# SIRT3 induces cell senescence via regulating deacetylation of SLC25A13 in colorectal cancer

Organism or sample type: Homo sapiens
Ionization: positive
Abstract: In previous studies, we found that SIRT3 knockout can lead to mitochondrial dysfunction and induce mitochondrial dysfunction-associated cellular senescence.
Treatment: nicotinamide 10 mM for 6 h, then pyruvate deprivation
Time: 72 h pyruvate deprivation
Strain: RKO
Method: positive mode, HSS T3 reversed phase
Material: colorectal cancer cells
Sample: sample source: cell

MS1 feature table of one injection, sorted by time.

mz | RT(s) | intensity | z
135.002 | 71 | 1.5e6 | -
78.095 | 71 | 1.2e6 | -
167.031 | 71 | 1.2e6 | -
239.161 | 71 | 1.2e6 | -
166.047 | 71 | 1.2e6 | -
616.854 | 71 | 1.1e6 | -
463.024 | 71 | 1.1e6 | -
395.037 | 71 | 1.1e6 | -
90.980 | 71 | 1.0e6 | -
759.849 | 71 | 1.0e6 | -
124.073 | 71 | 9.2e5 | -
140.068 | 71 | 8.8e5 | -
313.034 | 71 | 8.8e5 | -
861.831 | 71 | 8.5e5 | -
598.999 | 71 | 8.0e5 | -
168.146 | 71 | 7.9e5 | -
692.364 | 71 | 7.7e5 | -
1031.798 | 71 | 7.3e5 | -
895.824 | 71 | 7.2e5 | -
631.862 | 71 | 7.2e5 | -
270.976 | 71 | 7.1e5 | -
356.904 | 71 | 6.7e5 | -
140.031 | 71 | 6.7e5 | -
907.323 | 71 | 6.6e5 | -
805.843 | 71 | 5.8e5 | -
597.869 | 71 | 5.7e5 | -
312.909 | 71 | 5.4e5 | -
802.959 | 71 | 5.3e5 | -
245.048 | 71 | 5.1e5 | -
182.078 | 71 | 4.6e5 | -
209.078 | 71 | 4.6e5 | -
92.981 | 71 | 4.5e5 | -
171.026 | 71 | 4.0e5 | -
132.987 | 71 | 3.9e5 | -
413.264 | 71 | 3.7e5 | -
167.067 | 71 | 3.6e5 | -
174.937 | 72 | 4.4e6 | -
106.950 | 72 | 3.6e6 | -
91.980 | 72 | 1.6e6 | -
258.898 | 72 | 1.4e6 | -
922.795 | 72 | 1.4e6 | -
259.063 | 72 | 1.3e6 | -
462.859 | 72 | 9.5e5 | -
301.140 | 72 | 9.4e5 | -
394.873 | 72 | 9.0e5 | -
155.031 | 72 | 8.0e5 | -
90.974 | 72 | 7.9e5 | -
290.085 | 72 | 5.8e5 | -
208.057 | 72 | 5.4e5 | -
237.145 | 72 | 4.8e5 | -
82.027 | 72 | 4.4e5 | -
185.114 | 72 | 4.4e5 | -
176.935 | 72 | 3.9e5 | -
304.999 | 73 | 4.1e6 | -
177.060 | 73 | 2.4e6 | -
122.924 | 73 | 9.9e5 | -
183.062 | 73 | 5.1e5 | -
263.145 | 73 | 4.7e5 | -
277.213 | 73 | 3.9e5 | -
293.207 | 73 | 3.8e5 | -
158.921 | 74 | 3.2e6 | -
426.828 | 74 | 2.5e6 | -
155.078 | 74 | 2.4e6 | -
420.883 | 74 | 2.3e6 | -
124.937 | 74 | 1.5e6 | -
166.934 | 74 | 1.0e6 | -
207.050 | 74 | 1.0e6 | -
182.901 | 74 | 8.9e5 | -
173.078 | 74 | 5.5e5 | -
226.068 | 74 | 4.0e5 | -
352.896 | 74 | 3.8e6 | -
224.885 | 74 | 3.8e6 | -
268.893 | 74 | 3.6e6 | -
284.909 | 74 | 3.3e6 | -
348.833 | 74 | 3.2e6 | -
416.820 | 74 | 2.7e6 | -
302.828 | 74 | 2.5e6 | -
238.862 | 74 | 2.4e6 | -
350.830 | 74 | 2.4e6 | -
418.817 | 74 | 1.6e6 | -
270.890 | 74 | 1.3e6 | -
240.859 | 74 | 1.1e6 | -
478.841 | 74 | 8.5e5 | -
300.883 | 74 | 7.2e5 | -
325.176 | 74 | 3.1e5 | -
282.843 | 75 | 4.5e6 | -
406.791 | 75 | 3.2e6 | -
398.760 | 75 | 2.8e6 | -
304.825 | 75 | 1.2e6 | -
278.206 | 75 | 1.1e6 | -
218.185 | 75 | 9.1e5 | -
412.737 | 75 | 6.6e5 | -
222.867 | 76 | 5.2e6 | -
342.867 | 76 | 5.1e6 | -
98.919 | 76 | 5.1e6 | -
198.861 | 76 | 4.8e6 | -
384.762 | 76 | 4.3e6 | -
268.845 | 76 | 4.3e6 | -
224.864 | 76 | 4.1e6 | -
326.804 | 76 | 4.0e6 | -
112.896 | 76 | 4.0e6 | -
380.768 | 76 | 3.9e6 | -
282.822 | 76 | 3.9e6 | -
440.723 | 76 | 3.8e6 | -
272.793 | 76 | 3.6e6 | -
280.825 | 76 | 3.6e6 | -
120.003 | 76 | 3.5e6 | -
344.864 | 76 | 3.4e6 | -
340.781 | 76 | 3.2e6 | -
150.932 | 76 | 3.1e6 | -
442.720 | 76 | 2.9e6 | -
234.893 | 76 | 2.8e6 | -
338.784 | 76 | 2.4e6 | -
270.796 | 76 | 2.4e6 | -
398.739 | 76 | 2.4e6 | -
410.854 | 76 | 2.1e6 | -
210.887 | 76 | 2.0e6 | -
498.682 | 76 | 1.9e6 | -
438.726 | 76 | 1.9e6 | -
200.858 | 76 | 1.8e6 | -
456.697 | 76 | 1.7e6 | -
142.900 | 76 | 1.6e6 | -
500.679 | 76 | 1.6e6 | -
154.880 | 76 | 1.5e6 | -
214.835 | 76 | 1.4e6 | -
386.759 | 76 | 1.4e6 | -
212.838 | 76 | 1.3e6 | -
156.877 | 76 | 1.1e6 | -
400.757 | 76 | 1.1e6 | -
342.798 | 76 | 1.1e6 | -
502.676 | 76 | 9.8e5 | -
354.778 | 76 | 9.3e5 | -
114.892 | 76 | 8.8e5 | -
516.674 | 76 | 8.5e5 | -
460.712 | 76 | 5.3e5 | -
221.024 | 76 | 4.6e5 | -
196.864 | 77 | 5.0e6 | -
316.775 | 77 | 3.8e6 | -
177.024 | 77 | 3.6e6 | -
312.781 | 77 | 3.5e6 | -
222.028 | 77 | 3.3e6 | -
207.971 | 77 | 2.6e6 | -
456.718 | 77 | 1.8e6 | -
274.791 | 77 | 1.8e6 | -
330.752 | 77 | 1.7e6 | -
171.148 | 77 | 1.7e6 | -
458.715 | 77 | 1.3e6 | -
332.749 | 77 | 1.2e6 | -
260.814 | 77 | 1.1e6 | -
454.721 | 77 | 1.1e6 | -
323.888 | 77 | 1.1e6 | -
265.930 | 77 | 1.1e6 | -
318.772 | 77 | 1.1e6 | -
328.755 | 77 | 1.0e6 | -
275.959 | 77 | 9.6e5 | -
448.666 | 77 | 9.4e5 | -
98.021 | 77 | 6.7e5 | -
374.781 | 77 | 5.9e5 | -
333.917 | 77 | 5.5e5 | -
223.945 | 77 | 5.1e5 | -
267.927 | 77 | 4.5e5 | -
76.040 | 78 | 5.2e6 | -
178.008 | 78 | 5.2e6 | -
128.031 | 78 | 5.1e6 | -
372.736 | 78 | 4.6e6 | -
260.026 | 78 | 4.3e6 | -
169.985 | 78 | 4.3e6 | -
430.695 | 78 | 3.8e6 | -
164.008 | 78 | 3.6e6 | -
148.003 | 78 | 3.3e6 | -
374.733 | 78 | 3.2e6 | -
185.990 | 78 | 3.1e6 | -
432.692 | 78 | 3.1e6 | -
150.075 | 78 | 2.9e6 | -
264.013 | 78 | 2.8e6 | -
176.116 | 78 | 2.8e6 | -
145.985 | 78 | 2.7e6 | -
207.013 | 78 | 2.5e6 | -
370.739 | 78 | 2.2e6 | -
199.990 | 78 | 2.1e6 | -
257.948 | 78 | 2.1e6 | -
428.698 | 78 | 1.9e6 | -
388.710 | 78 | 1.7e6 | -
434.689 | 78 | 1.6e6 | -
316.822 | 78 | 1.5e6 | -
325.885 | 78 | 1.2e6 | -
390.707 | 78 | 1.1e6 | -
235.966 | 78 | 1.1e6 | -
450.663 | 78 | 9.7e5 | -
376.778 | 78 | 7.5e5 | -
434.736 | 78 | 6.8e5 | -
283.987 | 79 | 4.4e6 | -
180.003 | 79 | 4.4e6 | -
338.049 | 79 | 4.1e6 | -
104.103 | 79 | 3.8e6 | -
151.047 | 79 | 3.6e6 | -
132.065 | 79 | 3.0e6 | -
104.110 | 79 | 2.2e6 | -
158.021 | 79 | 2.1e6 | -
341.945 | 79 | 1.7e6 | -
104.142 | 79 | 1.6e6 | -
310.997 | 79 | 1.5e6 | -
165.032 | 79 | 1.5e6 | -
340.046 | 79 | 1.3e6 | -
104.101 | 79 | 9.5e5 | -
234.107 | 79 | 9.2e5 | -
154.047 | 79 | 7.9e5 | -
326.012 | 79 | 7.3e5 | -
104.113 | 79 | 6.9e5 | -
145.049 | 79 | 4.8e6 | -
271.964 | 79 | 4.3e6 | -
333.063 | 79 | 4.0e6 | -
216.062 | 79 | 3.6e6 | -
400.049 | 79 | 3.4e6 | -
126.022 | 79 | 2.5e6 | -
273.961 | 79 | 1.7e6 | -
405.021 | 79 | 1.5e6 | -
297.966 | 79 | 1.3e6 | -
104.112 | 79 | 1.2e6 | -
233.062 | 79 | 1.1e6 | -
263.072 | 79 | 1.0e6 | -
126.054 | 79 | 1.0e6 | -
230.063 | 79 | 9.8e5 | -
287.937 | 79 | 9.8e5 | -
208.081 | 79 | 7.6e5 | -
409.958 | 80 | 5.2e6 | -
207.997 | 80 | 5.0e6 | -
431.940 | 80 | 5.0e6 | -
383.040 | 80 | 4.8e6 | -
327.955 | 80 | 2.6e6 | -
249.982 | 80 | 2.6e6 | -
524.980 | 80 | 2.1e6 | -
229.979 | 80 | 2.0e6 | -
349.937 | 80 | 2.0e6 | -
391.922 | 80 | 1.5e6 | -
529.916 | 80 | 1.3e6 | -
305.974 | 80 | 1.3e6 | -
149.057 | 80 | 1.2e6 | -
447.914 | 80 | 1.1e6 | -
329.922 | 80 | 9.8e5 | -
469.896 | 80 | 9.2e5 | -
251.979 | 80 | 9.2e5 | -
511.881 | 80 | 9.0e5 | -
449.880 | 80 | 6.8e5 | -
425.930 | 80 | 6.1e5 | -
108.011 | 80 | 4.7e5 | -
104.072 | 81 | 3.3e6 | -
453.922 | 81 | 3.0e6 | -
269.038 | 81 | 2.3e6 | -
137.132 | 81 | 2.3e6 | -
551.898 | 81 | 2.0e6 | -
189.134 | 81 | 2.0e6 | -
573.880 | 81 | 1.6e6 | -
247.057 | 81 | 1.5e6 | -
100.989 | 81 | 1.3e6 | -
387.976 | 81 | 1.3e6 | -
219.047 | 81 | 1.3e6 | -
291.020 | 81 | 1.3e6 | -
212.042 | 81 | 1.2e6 | -
131.034 | 81 | 8.5e5 | -
153.075 | 81 | 7.2e5 | -
408.088 | 81 | 7.2e5 | -
132.101 | 81 | 7.0e5 | -
191.031 | 81 | 7.0e5 | -
444.002 | 81 | 6.0e5 | -
237.220 | 81 | 3.9e5 | -
382.864 | 82 | 4.2e6 | -
283.018 | 82 | 3.7e6 | -
87.081 | 82 | 2.0e6 | -
113.000 | 82 | 1.9e6 | -
116.995 | 82 | 1.2e6 | -
398.837 | 82 | 1.2e6 | -
107.049 | 82 | 1.1e6 | -
502.822 | 82 | 1.1e6 | -
103.075 | 82 | 9.8e5 | -
155.010 | 82 | 8.6e5 | -
249.071 | 82 | 8.5e5 | -
173.020 | 82 | 8.1e5 | -
622.780 | 82 | 8.0e5 | -
357.054 | 82 | 7.0e5 | -
424.957 | 82 | 6.7e5 | -
465.984 | 82 | 6.1e5 | -
407.895 | 82 | 4.7e5 | -
140.010 | 82 | 3.5e5 | -
101.096 | 83 | 3.4e6 | -
324.044 | 83 | 3.2e6 | -
85.029 | 83 | 2.7e6 | -
320.864 | 83 | 2.4e6 | -
138.068 | 83 | 2.1e6 | -
278.880 | 83 | 1.9e6 | -
240.924 | 83 | 1.7e6 | -
126.055 | 83 | 1.7e6 | -
284.052 | 83 | 1.6e6 | -
284.887 | 83 | 1.5e6 | -
302.062 | 83 | 1.3e6 | -
195.002 | 83 | 1.3e6 | -
346.026 | 83 | 1.2e6 | -
94.065 | 83 | 1.1e6 | -
404.846 | 83 | 1.1e6 | -
196.960 | 83 | 9.9e5 | -
96.044 | 83 | 9.0e5 | -
360.882 | 83 | 8.2e5 | -
402.976 | 83 | 6.9e5 | -
176.992 | 83 | 6.7e5 | -
243.025 | 83 | 5.7e5 | -
480.840 | 83 | 5.2e5 | -
140.994 | 83 | 5.1e5 | -
139.111 | 83 | 4.5e5 | -
222.888 | 84 | 3.3e6 | -
143.033 | 84 | 2.3e6 | -
144.101 | 84 | 1.7e6 | -
258.864 | 84 | 1.7e6 | -
342.846 | 84 | 1.5e6 | -
186.999 | 84 | 1.5e6 | -
224.885 | 84 | 1.2e6 | -
253.007 | 84 | 1.0e6 | -
364.036 | 84 | 9.4e5 | -
322.861 | 84 | 9.0e5 | -
336.838 | 84 | 8.1e5 | -
276.835 | 84 | 7.0e5 | -
261.036 | 84 | 4.7e5 | -
313.028 | 84 | 4.4e5 | -
255.063 | 84 | 3.7e5 | -
163.059 | 84 | 3.2e5 | -
252.107 | 84 | 3.6e6 | -
144.047 | 84 | 3.0e6 | -
279.117 | 84 | 2.8e6 | -
260.052 | 84 | 2.2e6 | -
190.971 | 84 | 1.6e6 | -
234.096 | 84 | 1.5e6 | -
86.097 | 84 | 1.4e6 | -
365.103 | 84 | 1.2e6 | -
168.989 | 84 | 1.2e6 | -
140.081 | 84 | 9.0e5 | -
474.034 | 84 | 7.9e5 | -
121.122 | 84 | 7.8e5 | -
119.085 | 84 | 5.4e5 | -
280.101 | 85 | 4.9e6 | -
354.075 | 85 | 4.4e6 | 1
274.090 | 85 | 3.7e6 | -
222.096 | 85 | 3.5e6 | -
93.055 | 85 | 2.9e6 | -
292.101 | 85 | 2.5e6 | -
200.052 | 85 | 2.5e6 | -
97.028 | 85 | 1.9e6 | -
96.045 | 85 | 1.5e6 | -
260.196 | 85 | 1.4e6 | -
222.034 | 85 | 1.3e6 | -
174.075 | 85 | 9.2e5 | -
151.047 | 85 | 8.1e5 | -
82.065 | 85 | 8.0e5 | -
214.068 | 85 | 6.4e5 | -
452.052 | 85 | 5.7e5 | -
159.064 | 85 | 4.5e5 | -
155.070 | 85 | 3.5e5 | -
157.122 | 85 | 3.5e5 | -
81.045 | 85 | 3.5e5 | -
148.039 | 85 | 3.4e5 | -
217.067 | 86 | 5.2e6 | -
348.068 | 86 | 4.7e6 | -
255.096 | 86 | 4.6e6 | -
347.023 | 86 | 4.5e6 | -
249.107 | 86 | 4.3e6 | -
205.081 | 86 | 4.2e6 | -
144.065 | 86 | 4.0e6 | -
186.075 | 86 | 4.0e6 | -
138.054 | 86 | 3.9e6 | -
338.100 | 86 | 3.9e6 | -
170.032 | 86 | 3.9e6 | -
118.075 | 86 | 3.7e6 | -
176.040 | 86 | 3.6e6 | -
104.071 | 86 | 3.6e6 | -
134.027 | 86 | 3.4e6 | -
112.050 | 86 | 3.3e6 | -
83.061 | 86 | 3.3e6 | -
242.112 | 86 | 3.3e6 | -
117.067 | 86 | 3.1e6 | -
192.086 | 86 | 3.0e6 | -
309.136 | 86 | 2.9e6 | -
245.076 | 86 | 2.5e6 | -
369.248 | 86 | 2.5e6 | -
219.097 | 86 | 2.3e6 | -
128.070 | 86 | 2.1e6 | -
668.023 | 86 | 1.9e6 | -
173.091 | 86 | 1.7e6 | -
150.077 | 86 | 1.6e6 | -
234.997 | 86 | 1.6e6 | -
302.036 | 86 | 1.5e6 | -
269.073 | 86 | 1.4e6 | -
88.022 | 86 | 1.4e6 | -
187.107 | 86 | 1.3e6 | -
98.060 | 86 | 1.3e6 | -
370.050 | 86 | 1.2e6 | -
220.081 | 86 | 1.1e6 | -
146.081 | 86 | 1.0e6 | -
660.996 | 86 | 9.3e5 | -
141.065 | 86 | 8.5e5 | -
160.096 | 86 | 8.5e5 | -
282.118 | 87 | 4.0e6 | -
364.063 | 87 | 3.3e6 | -
